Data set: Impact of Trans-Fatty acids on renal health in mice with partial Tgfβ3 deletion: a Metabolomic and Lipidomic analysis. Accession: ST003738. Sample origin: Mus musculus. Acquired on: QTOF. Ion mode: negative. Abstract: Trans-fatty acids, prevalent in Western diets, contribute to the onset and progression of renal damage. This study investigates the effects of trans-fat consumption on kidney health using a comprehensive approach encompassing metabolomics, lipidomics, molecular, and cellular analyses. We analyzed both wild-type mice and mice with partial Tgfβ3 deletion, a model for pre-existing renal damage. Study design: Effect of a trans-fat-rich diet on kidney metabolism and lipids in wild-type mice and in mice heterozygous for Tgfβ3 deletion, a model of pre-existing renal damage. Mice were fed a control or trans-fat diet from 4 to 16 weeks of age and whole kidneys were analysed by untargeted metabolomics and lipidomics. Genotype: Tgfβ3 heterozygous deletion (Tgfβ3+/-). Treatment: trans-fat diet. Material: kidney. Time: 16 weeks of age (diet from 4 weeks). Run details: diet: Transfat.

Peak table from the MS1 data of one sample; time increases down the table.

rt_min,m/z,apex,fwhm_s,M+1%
26.10,148.952,1.3e3,70,-
26.10,540.821,9.4e2,53,-
26.10,254.927,9.3e2,16,-
26.12,482.815,9.0e2,58,-
26.13,650.865,1.1e3,133,-
26.15,207.920,1.2e3,33,-
26.15,806.979,9.4e2,76,-
26.15,250.981,9.2e2,6,-
26.17,180.901,2.8e3,65,-
26.18,98.939,1.6e3,379,-
26.18,248.937,1.0e3,72,-
26.20,219.966,1.1e3,21,-
26.22,532.018,1.1e3,16,-
26.22,375.951,1.1e3,11,-
26.22,328.955,8.9e2,11,-
26.23,117.936,9.5e2,12,-
26.25,308.908,1.2e3,67,-
26.25,370.002,9.6e2,37,-
26.25,355.029,8.9e2,8,-
26.27,339.876,9.1e2,13,-
26.27,460.858,8.8e2,19,-
26.28,276.898,1.2e3,7,-
26.30,310.860,9.6e2,55,-
26.32,188.944,1.3e3,6,-
26.32,305.868,9.0e2,5,-
26.32,674.960,8.9e2,60,-
26.33,217.952,1.0e3,136,-
26.35,95.953,1.2e3,82,-
26.35,342.850,8.8e2,6,-
26.37,131.968,1.0e3,10,-
26.37,1000.942,9.6e2,300,-
26.38,188.933,1.3e3,14,-
26.38,191.000,9.8e2,34,-
26.38,931.943,9.5e2,67,-
26.38,892.944,9.2e2,101,-
26.38,128.997,9.1e2,65,-
26.40,681.960,2.4e3,694,-
26.40,137.900,1.6e3,173,-
26.42,97.946,1.0e3,18,-
26.42,336.869,9.8e2,11,-
26.43,61.989,1.6e3,336,-
26.43,538.963,1.2e3,134,-
26.43,303.883,8.8e2,17,-
26.45,232.892,9.3e2,77,-
26.45,1040.939,9.2e2,63,-
26.47,219.953,1.3e3,13,-
26.47,201.893,9.6e2,38,-
26.47,754.974,9.2e2,48,-
26.50,235.999,1.7e3,652,-
26.50,336.860,1.2e3,15,-
26.52,306.913,1.3e3,45,-
26.52,294.182,9.0e2,18,-
26.53,336.875,1.0e3,32,-
26.55,116.986,1.7e3,373,-
26.57,774.951,1.1e3,265,-
26.58,528.972,1.2e3,242,-
26.58,606.038,1.2e3,15,-
26.60,254.933,1.6e3,45,-
26.60,217.952,1.1e3,84,-
26.60,370.002,1.0e3,21,-
26.60,350.860,9.2e2,14,-
26.60,337.866,8.9e2,8,-
26.62,373.953,2.1e3,17,-
26.62,188.947,1.4e3,36,-
26.62,239.947,8.9e2,13,-
26.62,712.836,8.7e2,31,-
26.63,376.926,1.1e3,36,-
26.63,97.946,1.0e3,21,-
26.63,411.881,9.4e2,101,-
26.63,468.832,9.1e2,46,-
26.65,180.901,3.1e3,88,-
26.67,375.951,1.0e3,17,-
26.68,170.912,1.1e3,39,-
26.68,680.057,1.0e3,13,-
26.68,137.903,9.0e2,5,-
26.70,131.951,3.1e3,732,-
26.70,850.952,1.5e3,573,-
26.70,842.948,9.6e2,93,-
26.70,328.956,9.0e2,17,-
26.70,308.860,8.9e2,16,-
26.72,160.976,2.6e3,11,-
26.72,229.917,1.2e3,71,-
26.72,796.960,8.7e2,70,-
26.73,310.962,1.0e3,101,-
26.75,728.808,1.1e3,242,-
26.78,340.204,1.0e3,212,-
26.78,628.964,9.1e2,48,-
26.80,143.939,1.2e3,7,-
26.80,191.000,8.9e2,37,-
26.82,178.977,1.5e3,54,-
26.82,336.869,1.2e3,16,-
26.82,157.999,9.9e2,36,-
26.82,678.960,8.9e2,28,-
26.83,219.952,1.3e3,18,-
26.83,191.931,1.2e3,10,-
26.83,862.941,1.1e3,68,-
26.83,422.971,1.0e3,41,-
26.83,474.978,9.6e2,23,-
26.85,222.950,1.6e3,448,-
26.87,357.922,8.7e2,7,-
26.88,188.933,1.5e3,18,-
26.88,592.835,1.3e3,519,-
26.88,240.061,9.4e2,8,-
26.88,256.894,8.8e2,14,-
26.90,225.897,1.1e3,54,-
26.90,954.960,9.4e2,47,-
26.92,221.025,1.0e3,21,-
26.93,576.862,1.1e3,466,-
26.93,272.866,9.6e2,60,-
26.95,336.875,1.1e3,9,-
26.95,268.982,1.1e3,108,-
26.95,724.954,9.8e2,107,-
26.95,854.968,9.7e2,47,-
26.95,268.897,9.2e2,22,-
26.97,150.961,1.2e3,208,-
26.97,990.943,1.0e3,228,-
26.98,143.937,1.5e3,82,-
26.98,152.979,9.4e2,40,-
26.98,462.974,8.9e2,19,-
27.00,172.868,1.6e3,242,-
27.00,165.938,1.3e3,479,-
27.00,117.936,8.9e2,40,-
27.02,303.913,1.5e3,413,-
27.02,530.866,1.2e3,275,-
27.02,236.928,1.2e3,67,-
27.03,188.942,1.5e3,12,-
27.03,239.947,9.5e2,7,-
27.05,398.885,1.3e3,102,-
27.05,598.851,1.2e3,343,-
27.05,96.939,1.2e3,36,-
27.05,141.889,9.9e2,82,-
27.05,376.927,9.9e2,26,-
27.07,105.014,1.3e3,285,-
27.08,660.821,1.2e3,442,-
27.10,221.025,1.1e3,38,-
27.10,233.944,9.3e2,11,-
27.12,507.874,1.0e3,92,-
27.12,337.868,8.8e2,17,-
27.13,151.895,1.3e3,89,-
27.13,173.909,1.0e3,158,-
27.13,97.946,9.6e2,12,-
27.13,381.231,9.2e2,7,-
27.15,236.926,1.0e3,12,-
27.15,170.911,9.4e2,17,-
27.15,291.884,9.3e2,29,-
27.17,179.903,1.1e3,91,-
27.18,854.968,9.2e2,96,-
27.20,134.960,8.8e2,16,-
27.22,305.862,1.2e3,56,-
27.22,305.915,1.1e3,94,-
27.25,164.836,9.1e2,16,-
27.27,290.934,1.2e3,199,-
27.28,178.992,1.3e3,394,-
27.28,250.982,9.1e2,36,-
27.32,180.914,1.6e3,11,-
27.32,131.968,9.4e2,9,-
27.33,188.947,1.7e3,39,-
27.35,148.954,1.2e3,55,-
27.37,233.944,9.4e2,6,-
27.38,263.868,2.0e3,594,-
27.38,236.948,1.1e3,64,-
27.40,191.931,1.7e3,30,-
27.40,178.977,1.4e3,30,-
27.40,123.878,1.3e3,228,-
27.42,308.860,1.0e3,34,-
27.42,170.912,9.5e2,8,-
27.42,476.831,8.8e2,34,-
27.43,336.870,1.1e3,22,-
27.43,344.979,1.0e3,32,-
27.43,104.957,8.9e2,13,-
27.45,690.963,9.5e2,11,-
27.45,656.884,8.8e2,35,-
27.47,796.960,9.7e2,32,-
27.47,390.876,9.5e2,26,-
27.47,489.827,8.9e2,53,-
27.47,804.068,8.9e2,31,-
27.48,324.885,1.7e3,9,-
27.48,219.952,1.3e3,12,-
27.48,236.928,1.3e3,83,-
27.50,165.041,1.0e3,24,-
27.53,306.913,1.3e3,146,-
27.53,296.990,1.2e3,382,-
27.53,92.903,1.1e3,21,-
27.53,131.968,9.2e2,15,-
27.55,505.803,9.4e2,206,-
27.57,182.898,1.4e3,241,-
27.57,472.836,1.1e3,55,-
27.57,878.087,9.1e2,68,-
27.58,207.920,1.3e3,216,-
27.58,336.859,9.9e2,11,-
27.60,624.800,8.8e2,28,-
27.62,256.894,8.8e2,35,-
27.67,1049.934,9.1e2,116,-
27.68,148.954,1.3e3,73,-
27.68,276.901,9.9e2,24,-
27.70,376.928,9.2e2,44,-
27.72,310.859,9.0e2,12,-
27.73,180.913,1.7e3,15,-
27.73,365.889,1.3e3,529,-
27.73,96.939,8.8e2,34,-
